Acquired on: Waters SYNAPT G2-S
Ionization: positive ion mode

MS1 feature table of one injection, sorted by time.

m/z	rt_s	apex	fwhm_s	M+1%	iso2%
874.237	85	7.4e2	2	-	-
1169.272	85	4.2e2	9	-	-
762.186	86	6.8e2	11	-	-
877.226	86	3.7e2	8	-	-
515.515	86	7.5e2	16	19	-
1128.265	86	7.2e2	5	-	-
92.999	86	5.8e2	6	-	-
836.191	89	3.9e2	4	-	-
951.230	89	3.8e2	4	-	-
688.170	90	5.6e2	9	-	-
1172.281	90	5.7e2	6	-	-
613.156	91	6.3e2	11	40	-
1098.272	91	8.7e2	3	-	-
1132.259	91	4.0e2	8	70	-
710.172	91	4.0e2	10	62	-
230.099	91	5.6e2	9	-	-
217.043	91	3.9e2	7	-	-
297.137	91	3.7e2	1	-	-
258.270	91	3.7e2	6	-	-
1058.242	92	5.7e2	1	-	-
909.206	92	6.6e2	2	-	-
129.035	92	6.0e2	2	-	-
538.145	92	4.9e2	1	-	-
336.090	92	4.8e2	5	-	-
1099.267	92	4.6e2	6	-	-
876.217	92	4.0e2	5	-	-
762.182	92	7.0e2	5	-	-
538.140	92	6.3e2	8	-	-
1096.286	92	5.0e2	4	-	-
800.220	92	3.9e2	3	-	-
459.457	93	5.0e2	8	-	-
258.272	93	4.3e2	6	-	-
688.167	95	6.0e2	4	-	-
236.988	96	6.0e2	25	-	-
1172.293	96	5.2e2	5	-	-
336.086	97	5.2e2	7	-	-
751.202	97	3.9e2	3	-	-
1173.291	97	3.7e2	4	-	-
1169.286	99	7.7e2	36	-	-
1171.284	99	6.9e2	6	-	-
237.017	99	6.4e2	3	-	-
427.066	99	4.0e2	9	-	-
1058.240	99	5.3e2	10	85	-
308.979	99	3.7e2	5	-	-
242.281	99	3.9e2	4	-	-
984.231	99	7.1e2	7	-	-
463.086	99	4.7e2	11	-	-
1025.262	99	4.6e2	1	-	-
836.198	100	5.0e2	14	-	-
1095.259	100	4.5e2	2	-	-
614.153	100	3.9e2	11	-	-
949.251	100	8.4e2	2	-	-
252.029	100	7.2e2	12	-	-
361.081	100	3.6e2	5	-	-
1057.237	101	7.7e2	1	-	-
1172.285	101	6.7e2	7	-	-
236.991	101	3.7e2	3	-	-
1128.268	101	8.5e2	9	-	-
265.042	101	6.6e2	9	-	-
1132.258	101	6.1e2	9	54	-
801.210	101	5.8e2	11	-	-
1021.270	101	5.6e2	3	-	-
910.208	101	4.0e2	6	-	-
876.229	103	5.6e2	7	-	-
1171.296	103	5.2e2	2	-	-
800.211	103	7.0e2	19	-	-
613.162	103	6.3e2	4	-	-
152.115	103	3.7e2	19	-	-
242.277	103	5.1e2	3	-	-
1170.296	106	5.4e2	11	-	-
761.171	106	4.1e2	3	-	-
1098.271	106	7.5e2	4	-	-
1058.253	106	4.6e2	8	-	-
982.243	106	8.6e2	3	-	-
983.236	107	8.6e2	3	-	-
835.209	107	6.3e2	4	-	-
1025.251	107	5.0e2	9	-	-
710.168	107	4.0e2	3	-	-
877.226	107	3.7e2	12	47	-
308.983	108	4.2e2	5	-	-
550.606	108	4.1e2	5	43	-
355.058	108	3.8e2	8	-	-
951.238	109	5.8e2	5	-	-
324.953	109	3.9e2	4	-	-
983.227	109	7.6e2	2	-	-
538.141	109	7.5e2	12	41	-
1024.242	109	4.4e2	4	-	-
1130.243	109	4.4e2	2	-	-
1058.236	109	5.4e2	2	-	-
463.088	109	4.9e2	4	-	-
141.034	110	7.7e2	10	-	-
336.087	110	5.6e2	11	-	-
93.000	110	5.1e2	11	-	-
104.999	110	4.5e2	3	-	-
349.101	110	4.2e2	11	-	-
71.050	110	4.0e2	5	-	-
1054.235	110	6.7e2	2	-	-
119.014	110	5.3e2	3	-	-
688.173	111	5.6e2	2	41	-
751.196	111	4.6e2	3	-	-
